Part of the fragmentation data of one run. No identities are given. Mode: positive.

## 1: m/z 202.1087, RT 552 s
picco 161.082: 100
picco 120.056: 17
picco 202.109: 17
picco 93.045: 6
picco 162.088: 5
picco 179.093: 5
picco 121.064: 5
picco 134.071: 5
picco 79.030: 5
picco 175.098: 3

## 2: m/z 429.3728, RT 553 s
picco 165.091: 100
picco 57.071: 21
picco 163.112: 17
picco 71.086: 17
picco 177.091: 14
picco 191.107: 12
picco 205.122: 12
picco 85.102: 10
picco 149.096: 10
picco 95.086: 8
picco 175.112: 6
picco 166.094: 6
picco 81.070: 5
picco 83.086: 5
picco 219.138: 5
picco 164.083: 5
picco 69.071: 5
picco 109.101: 4
picco 187.112: 4
picco 139.075: 3
picco 97.102: 3
picco 311.294: 3

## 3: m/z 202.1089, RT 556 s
picco 161.082: 100
picco 120.056: 18
picco 202.109: 17
picco 93.045: 6
picco 179.093: 6
picco 134.071: 5
picco 79.030: 5
picco 162.089: 5
picco 121.064: 4
picco 95.061: 4
picco 175.098: 3

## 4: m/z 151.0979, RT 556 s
picco 151.098: 100
picco 111.079: 76
picco 110.072: 50
picco 124.087: 17
picco 109.077: 16
picco 134.071: 13
picco 68.050: 12
picco 69.045: 9
picco 67.030: 9
picco 83.061: 9
picco 84.056: 8
picco 110.083: 6
picco 82.066: 6
picco 135.092: 4
picco 95.061: 4
picco 97.077: 4
picco 123.092: 4
picco 68.033: 4
picco 122.072: 4
picco 81.045: 3
picco 63.970: 3
picco 93.045: 3
picco 107.061: 3
picco 70.066: 3
picco 85.077: 2
picco 108.056: 2

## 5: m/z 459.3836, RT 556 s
picco 165.091: 100
picco 193.086: 35
picco 69.071: 14
picco 57.071: 10
picco 203.107: 10
picco 192.078: 10
picco 63.899: 9
picco 83.086: 9
picco 166.095: 8
picco 177.091: 7
picco 97.102: 7
picco 71.086: 7
picco 149.096: 6
picco 191.107: 5
picco 55.055: 5
picco 164.083: 5
picco 175.112: 4
picco 95.086: 4
picco 85.102: 4
picco 205.122: 4
picco 189.128: 4
picco 194.090: 4
picco 81.071: 4
picco 231.138: 4
picco 189.091: 3
picco 217.122: 3
picco 93.070: 3

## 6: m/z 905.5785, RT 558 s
picco 627.281: 100
picco 567.260: 94
picco 626.273: 26
picco 595.255: 21
picco 568.264: 20
picco 628.284: 19
picco 493.222: 8
picco 89.060: 6
picco 596.260: 6
picco 507.240: 6
picco 566.250: 5
picco 553.244: 5
picco 494.228: 5
picco 535.235: 4
picco 538.257: 3
picco 609.273: 3
picco 565.243: 3

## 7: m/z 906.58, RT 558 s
picco 627.280: 100
picco 567.260: 91
picco 628.284: 52
picco 568.263: 48
picco 626.273: 25
picco 595.255: 20
picco 596.258: 13
picco 493.223: 7
picco 629.288: 6
picco 507.239: 6
picco 494.227: 6
picco 569.267: 6
picco 535.234: 4
picco 566.249: 3
picco 495.236: 3
picco 554.249: 3
picco 508.244: 3
picco 553.245: 3

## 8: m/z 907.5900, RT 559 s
picco 628.285: 100
picco 568.264: 95
picco 627.280: 64
picco 567.260: 53
picco 629.288: 34
picco 569.267: 30
picco 596.258: 20
picco 595.255: 11
picco 626.274: 11
picco 494.227: 9
picco 597.262: 8
picco 508.243: 6
picco 495.233: 6
picco 493.223: 5
picco 507.239: 4
picco 536.238: 4
picco 554.249: 4

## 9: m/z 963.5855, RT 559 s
picco 607.256: 100
picco 635.251: 55
picco 579.260: 36
picco 667.277: 34
picco 625.266: 28
picco 591.260: 26
picco 561.250: 22
picco 608.259: 20
picco 685.287: 18
picco 597.275: 15
picco 551.226: 14
picco 311.295: 11
picco 580.266: 10
picco 626.271: 9
picco 533.216: 9
picco 624.257: 9
picco 617.240: 9
picco 636.255: 9
picco 623.250: 9
picco 535.235: 8
picco 562.224: 8
picco 668.280: 7
picco 489.232: 6
picco 89.060: 6
picco 592.265: 5
picco 547.234: 5
picco 553.246: 5
picco 69.070: 5
picco 589.241: 4
picco 575.228: 4
picco 684.270: 4
picco 578.249: 3
picco 560.240: 3
picco 565.242: 3
picco 583.253: 3
picco 459.217: 3

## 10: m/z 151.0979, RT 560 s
picco 151.098: 100
picco 111.080: 70
picco 110.072: 49
picco 124.087: 18
picco 109.077: 15
picco 123.081: 13
picco 134.071: 12
picco 68.050: 11
picco 67.030: 10
picco 69.045: 10
picco 83.061: 9
picco 95.086: 8
picco 84.056: 7
picco 110.083: 6
picco 82.066: 5
picco 68.033: 4
picco 97.076: 4
picco 122.072: 4
picco 95.061: 4
picco 135.092: 4
picco 123.092: 3
picco 107.061: 3
picco 67.055: 3
picco 93.045: 3
picco 56.050: 3
picco 64.032: 3
picco 70.066: 2
picco 108.057: 2
picco 81.045: 2

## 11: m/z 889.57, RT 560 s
picco 532.243: 100
picco 531.240: 55
picco 560.238: 51
picco 516.248: 35
picco 504.248: 35
picco 592.264: 31
picco 559.234: 29
picco 533.246: 29
picco 550.253: 28
picco 486.240: 25
picco 515.245: 24
picco 549.249: 22
picco 503.244: 21
picco 561.240: 17
picco 485.232: 16
picco 610.273: 15
picco 591.261: 14
picco 551.258: 13
picco 522.263: 13
picco 476.212: 11
picco 593.266: 11
picco 505.255: 10
picco 517.251: 8
picco 542.225: 8
picco 521.262: 8
picco 609.270: 8
picco 460.220: 7
picco 477.216: 7
picco 69.070: 6
picco 475.208: 6
picco 541.224: 6
picco 514.231: 5
picco 478.227: 5
picco 487.240: 5
picco 548.243: 5
picco 534.248: 4

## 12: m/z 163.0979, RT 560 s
picco 163.098: 100
picco 122.072: 98
picco 54.035: 93
picco 81.045: 68
picco 136.087: 53
picco 113.964: 18
picco 95.061: 13
picco 121.064: 7
picco 63.900: 7
picco 123.080: 7
picco 146.071: 6
picco 121.076: 5
picco 80.037: 5
picco 97.077: 5
picco 140.082: 5
picco 72.938: 4
picco 82.053: 4
picco 131.974: 3
picco 120.056: 3

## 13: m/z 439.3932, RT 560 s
picco 109.101: 100
picco 95.086: 79
picco 81.070: 61
picco 121.101: 53
picco 107.086: 47
picco 123.117: 43
picco 135.117: 36
picco 149.133: 29
picco 147.117: 28
picco 133.101: 27
picco 69.071: 27
picco 83.086: 23
picco 93.070: 22
picco 163.148: 21
picco 161.133: 20
picco 189.164: 20
picco 67.055: 19
picco 175.148: 18
picco 119.086: 18
picco 127.112: 18
picco 105.070: 16
picco 203.179: 15
picco 159.117: 15
picco 57.071: 12
picco 173.132: 8
picco 137.133: 8
picco 177.163: 8
picco 97.102: 8
picco 201.163: 7
picco 145.101: 7
picco 215.179: 6
picco 217.195: 6
picco 191.179: 6
picco 89.060: 6
picco 187.149: 5
picco 171.116: 5

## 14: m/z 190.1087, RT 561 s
picco 149.082: 100
picco 148.087: 73
picco 190.108: 58
picco 107.061: 55
picco 80.050: 30
picco 150.090: 29
picco 122.072: 21
picco 163.097: 21
picco 67.030: 19
picco 173.082: 18
picco 108.056: 14
picco 110.071: 14
picco 66.034: 14
picco 95.061: 10
picco 109.076: 10
picco 111.079: 10
picco 133.102: 10
picco 124.087: 8
picco 147.067: 8
picco 119.086: 8
picco 147.117: 8
picco 132.056: 8
picco 167.006: 8
picco 81.045: 8
picco 83.061: 7
picco 134.071: 7
picco 123.067: 7
picco 150.103: 6
picco 121.076: 4
picco 95.086: 4
picco 68.050: 3
picco 146.072: 3
picco 121.101: 3

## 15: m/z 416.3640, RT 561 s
picco 151.075: 100
picco 150.068: 27
picco 191.107: 25
picco 177.091: 10
picco 152.081: 9
picco 416.365: 7
picco 205.122: 5
picco 57.071: 3
picco 164.083: 3
picco 71.086: 3

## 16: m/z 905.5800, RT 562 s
picco 567.261: 100
picco 627.281: 75
picco 626.274: 30
picco 595.256: 23
picco 568.264: 20
picco 628.285: 14
picco 89.060: 12
picco 493.224: 8
picco 596.259: 6
picco 494.228: 5
picco 566.250: 5
picco 507.242: 5
picco 553.245: 5
picco 71.086: 4
picco 535.234: 4
picco 133.086: 3
picco 609.271: 3
picco 495.237: 3
picco 565.248: 3

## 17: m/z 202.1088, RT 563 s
picco 161.082: 100
picco 120.056: 16
picco 202.110: 12
picco 179.093: 5
picco 93.045: 5
picco 79.030: 5
picco 162.087: 5
picco 134.071: 4
picco 121.064: 4

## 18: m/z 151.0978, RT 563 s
picco 151.098: 100
picco 111.079: 74
picco 110.072: 47
picco 124.087: 17
picco 109.076: 17
picco 134.071: 11
picco 69.045: 11
picco 68.050: 10
picco 67.030: 10
picco 83.061: 9
picco 84.056: 7
picco 110.084: 7
picco 82.066: 6
picco 135.092: 5
picco 97.077: 5
picco 122.071: 4
picco 123.092: 4
picco 107.061: 4
picco 68.033: 4
picco 95.061: 4
picco 93.045: 3
picco 56.050: 3
picco 81.045: 3
picco 70.066: 2
picco 94.066: 2
picco 58.066: 2

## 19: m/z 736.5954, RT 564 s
picco 171.138: 100
picco 311.294: 97
picco 236.149: 21
picco 474.379: 10
picco 312.298: 9
picco 57.071: 7
picco 456.367: 6
picco 144.102: 5
picco 110.072: 4
picco 58.066: 3
picco 172.141: 3
picco 81.070: 3
picco 95.086: 3
picco 109.101: 3
picco 498.378: 3

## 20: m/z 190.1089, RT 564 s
picco 149.082: 100
picco 148.087: 76
picco 190.109: 69
picco 107.061: 52
picco 80.050: 33
picco 150.090: 29
picco 122.071: 26
picco 163.097: 23
picco 67.030: 22
picco 108.056: 22
picco 173.082: 21
picco 66.035: 17
picco 110.072: 16
picco 81.045: 11
picco 109.077: 10
picco 121.076: 9
picco 111.080: 9
picco 95.061: 9
picco 136.087: 8
picco 147.067: 8
picco 68.050: 7
picco 123.067: 7
picco 83.061: 7
picco 134.072: 6
picco 150.102: 5
picco 162.102: 5
picco 148.996: 4
picco 124.087: 4
picco 108.063: 4
picco 174.103: 4
picco 167.007: 4
picco 97.077: 3
picco 132.056: 3

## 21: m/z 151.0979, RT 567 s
picco 151.098: 100
picco 111.079: 77
picco 110.072: 50
picco 124.087: 16
picco 109.077: 15
picco 134.071: 12
picco 68.050: 11
picco 69.045: 10
picco 83.061: 9
picco 84.056: 7
picco 67.030: 7
picco 82.066: 5
picco 95.061: 4
picco 135.092: 4
picco 97.076: 4
picco 93.045: 3
picco 107.061: 3
picco 68.033: 3
picco 123.092: 3
picco 122.072: 3
picco 56.050: 3
picco 70.066: 2

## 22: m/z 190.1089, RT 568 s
picco 149.082: 100
picco 148.087: 86
picco 190.108: 76
picco 107.061: 65
picco 150.090: 35
picco 80.050: 34
picco 108.056: 28
picco 163.098: 27
picco 122.072: 25
picco 173.082: 21
picco 67.030: 20
picco 66.034: 17
picco 110.072: 16
picco 147.066: 13
picco 109.076: 12
picco 81.045: 10
picco 111.079: 10
picco 124.087: 8
picco 167.007: 8
picco 134.071: 7
picco 132.056: 7
picco 97.076: 7
picco 150.103: 6
picco 68.050: 4
picco 95.061: 4
picco 133.101: 4
picco 83.061: 4
picco 109.040: 4
picco 108.063: 4
picco 146.071: 4
picco 119.086: 4
picco 174.104: 4
picco 105.070: 4
picco 149.023: 3

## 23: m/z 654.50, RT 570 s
picco 654.499: 100
picco 311.294: 39
picco 89.060: 6
picco 312.298: 4
picco 369.225: 2
picco 107.086: 1
picco 133.086: 1
picco 81.070: 1

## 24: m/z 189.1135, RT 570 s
picco 148.087: 100
picco 189.113: 74
picco 107.061: 71
picco 149.082: 27
picco 66.034: 26
picco 147.066: 21
picco 150.090: 17
picco 80.050: 13
picco 122.071: 13
picco 161.082: 12
picco 67.030: 10
picco 173.082: 10
picco 163.097: 9
picco 149.093: 8
picco 110.071: 8
picco 147.079: 7
picco 108.056: 7
picco 120.056: 7
picco 172.087: 7
picco 124.087: 6
picco 81.045: 6
picco 162.102: 6
picco 95.061: 6
picco 121.076: 6
picco 109.076: 3
picco 106.040: 3
picco 111.079: 3

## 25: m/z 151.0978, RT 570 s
picco 151.098: 100
picco 111.080: 69
picco 110.072: 52
picco 124.087: 18
picco 109.077: 17
picco 69.045: 13
picco 67.030: 12
picco 68.050: 12
picco 134.071: 11
picco 83.061: 8
picco 84.056: 7
picco 82.066: 6
picco 68.033: 5
picco 122.071: 5
picco 97.076: 5
picco 123.092: 4
picco 95.061: 4
picco 107.061: 4
picco 135.092: 4
picco 93.045: 3
picco 81.045: 3
picco 94.066: 3
picco 56.050: 2
picco 59.061: 2

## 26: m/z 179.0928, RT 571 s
picco 137.082: 100
picco 56.014: 65
picco 97.040: 38
picco 95.061: 32
picco 179.093: 23
picco 136.087: 19
picco 110.072: 13
picco 138.102: 11
picco 162.102: 11
picco 97.076: 8
picco 68.050: 7
picco 120.056: 7
picco 161.082: 7
picco 96.056: 6
picco 112.087: 6
picco 122.072: 5
picco 121.076: 5
picco 109.076: 4
picco 134.956: 4
picco 137.107: 4
picco 111.092: 4
picco 139.097: 4
picco 150.951: 4
picco 124.087: 3
picco 56.050: 3
picco 82.065: 3

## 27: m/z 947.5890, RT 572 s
picco 609.270: 100
picco 669.291: 67
picco 668.283: 24
picco 610.274: 21
picco 549.250: 19
picco 670.295: 13
picco 535.233: 12
picco 595.255: 12
picco 89.060: 6
picco 536.240: 5
picco 608.259: 4
picco 596.257: 4
picco 550.253: 4

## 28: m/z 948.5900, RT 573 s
picco 609.270: 100
picco 669.291: 78
picco 610.274: 53
picco 670.294: 41
picco 549.250: 24
picco 668.284: 20
picco 89.060: 16
picco 535.235: 11
picco 550.253: 11
picco 595.254: 10
picco 536.240: 7
picco 596.259: 6
picco 611.275: 5
picco 71.086: 5
picco 537.247: 5
picco 671.299: 4
picco 608.261: 3
picco 85.102: 3

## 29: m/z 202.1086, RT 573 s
picco 161.082: 100
picco 202.109: 18
picco 120.056: 18
picco 93.045: 6
picco 179.093: 6
picco 134.071: 5
picco 162.089: 5
picco 79.030: 5
picco 175.097: 5
picco 121.064: 4
picco 119.060: 3

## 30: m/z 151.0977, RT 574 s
picco 151.097: 100
picco 111.079: 74
picco 110.071: 50
picco 124.087: 17
picco 109.076: 15
picco 134.071: 12
picco 68.050: 11
picco 69.045: 11
picco 83.061: 9
picco 67.030: 8
picco 110.083: 7
picco 84.056: 6
picco 82.065: 5
picco 97.076: 4
picco 122.071: 4
picco 95.060: 4
picco 135.091: 4
picco 68.033: 3
picco 93.045: 3
picco 123.092: 3
picco 107.061: 3
picco 59.061: 3
picco 81.045: 3
picco 56.050: 2
picco 70.066: 2
picco 94.065: 2
picco 133.075: 2
picco 85.076: 2

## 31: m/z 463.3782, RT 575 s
picco 177.091: 100
picco 57.071: 54
picco 69.070: 51
picco 139.076: 48
picco 71.086: 44
picco 137.060: 36
picco 83.086: 34
picco 445.368: 30
picco 85.102: 30
picco 97.102: 27
picco 89.060: 24
picco 81.070: 21
picco 179.070: 21
picco 95.086: 21
picco 151.075: 21
picco 165.091: 20
picco 165.055: 20
picco 403.358: 19
picco 167.071: 19
picco 417.374: 17
picco 111.117: 16
picco 193.086: 15
picco 55.055: 14
picco 109.102: 14
picco 399.363: 13
picco 107.086: 13
picco 125.060: 13
picco 149.097: 12
picco 203.107: 7
picco 123.081: 7
picco 463.377: 7
picco 135.081: 6
picco 123.117: 6
picco 178.094: 6
picco 446.372: 6
picco 121.102: 5

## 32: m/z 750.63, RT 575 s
picco 750.634: 100
picco 599.318: 1
picco 465.357: 1
picco 533.925: 1

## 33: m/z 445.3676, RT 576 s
picco 139.076: 100
picco 69.071: 81
picco 83.086: 72
picco 57.071: 67
picco 81.070: 57
picco 97.102: 52
picco 95.086: 44
picco 71.086: 43
picco 111.117: 33
picco 165.091: 31
picco 137.060: 31
picco 109.101: 27
picco 85.102: 27
picco 107.086: 26
picco 93.070: 24
picco 151.075: 24
picco 135.117: 24
picco 165.054: 24
picco 121.101: 23
picco 55.055: 21
picco 149.132: 18
picco 111.081: 16
picco 163.148: 15
picco 177.091: 13
picco 123.117: 11
picco 417.372: 11
picco 97.065: 11
picco 67.055: 10
picco 123.081: 9
picco 175.113: 9
picco 149.096: 9
picco 167.071: 8
picco 193.086: 8
picco 79.055: 8
picco 307.299: 7
picco 125.133: 5

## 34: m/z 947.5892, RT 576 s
picco 609.271: 100
picco 669.292: 90
picco 668.285: 27
picco 610.274: 20
picco 595.255: 16
picco 670.296: 15
picco 535.235: 13
picco 567.261: 10
picco 536.240: 8
picco 549.250: 8
picco 507.239: 6
picco 596.260: 5
picco 568.265: 5
picco 608.262: 4
picco 537.248: 4

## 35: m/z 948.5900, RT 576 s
picco 609.271: 100
picco 669.291: 100
picco 610.274: 56
picco 670.295: 55
picco 668.284: 25
picco 595.255: 16
picco 535.234: 15
picco 567.260: 13
picco 536.239: 11
picco 596.259: 11
picco 568.264: 9
picco 549.250: 8
picco 507.241: 7
picco 611.277: 7
picco 671.297: 6
picco 537.246: 6
picco 550.254: 5
picco 508.241: 4
picco 608.262: 4

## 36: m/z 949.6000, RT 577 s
picco 670.294: 100
picco 610.274: 98
picco 669.290: 65
picco 609.270: 55
picco 671.298: 33
picco 611.276: 32
picco 596.258: 14
picco 536.238: 13
picco 568.265: 12
picco 668.284: 12
picco 537.244: 9
picco 535.234: 9
picco 567.259: 9
picco 89.060: 9
picco 595.254: 8
picco 508.242: 8
picco 550.252: 8
picco 517.222: 7
picco 597.261: 6
picco 569.269: 5
picco 507.243: 5
picco 549.253: 4
picco 538.251: 4

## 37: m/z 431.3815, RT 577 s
picco 165.091: 100
picco 164.083: 34
picco 166.094: 29
picco 57.071: 12
picco 205.122: 11
picco 71.086: 7
picco 177.091: 5
picco 206.126: 5
picco 191.107: 5
picco 167.070: 5
picco 163.112: 4
picco 85.102: 4
picco 431.384: 4
picco 149.096: 4
picco 164.114: 4
picco 95.086: 3
picco 136.089: 3
picco 192.110: 3
picco 69.071: 3

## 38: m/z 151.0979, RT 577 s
picco 151.098: 100
picco 111.079: 82
picco 110.072: 50
picco 124.087: 17
picco 109.077: 15
picco 134.071: 13
picco 68.050: 11
picco 69.045: 11
picco 83.061: 10
picco 67.030: 8
picco 84.056: 6
picco 82.066: 5
picco 63.933: 5
picco 97.077: 4
picco 95.061: 4
picco 122.072: 4
picco 135.092: 4
picco 123.092: 3
picco 68.033: 3
picco 94.066: 3
picco 107.061: 3
picco 56.050: 3
picco 93.045: 3
picco 81.045: 3

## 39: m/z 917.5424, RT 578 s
picco 474.205: 100
picco 533.217: 47
picco 506.231: 46
picco 561.250: 30
picco 475.210: 30
picco 473.197: 18
picco 534.223: 18
picco 547.234: 16
picco 487.212: 15
picco 519.197: 15
picco 649.266: 14
picco 589.244: 12
picco 607.256: 9
picco 562.255: 8
picco 588.234: 7
picco 620.262: 7
picco 507.234: 7
picco 501.192: 6
picco 529.224: 6
picco 560.242: 4
picco 501.227: 4
picco 502.232: 4
picco 476.215: 4
picco 839.504: 3
picco 605.239: 3
picco 491.208: 3
picco 531.238: 3

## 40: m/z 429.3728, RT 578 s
picco 165.091: 100
picco 57.071: 17
picco 163.112: 15
picco 177.091: 13
picco 205.122: 13
picco 191.107: 13
picco 71.086: 12
picco 149.096: 10
picco 164.083: 9
picco 85.102: 7
picco 175.112: 6
picco 81.070: 5
picco 95.086: 5
picco 63.905: 5
picco 166.094: 5
picco 219.138: 5
picco 69.070: 4
picco 109.101: 4
picco 83.086: 4

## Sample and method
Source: Euphorbiaceae
Acquired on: Q-Exactive Plus
Preparation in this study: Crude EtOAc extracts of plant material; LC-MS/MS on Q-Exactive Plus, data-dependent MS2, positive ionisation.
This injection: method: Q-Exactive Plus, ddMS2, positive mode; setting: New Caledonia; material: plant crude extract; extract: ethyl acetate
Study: New Caledonian Euphorbiaceae part2
MassIVE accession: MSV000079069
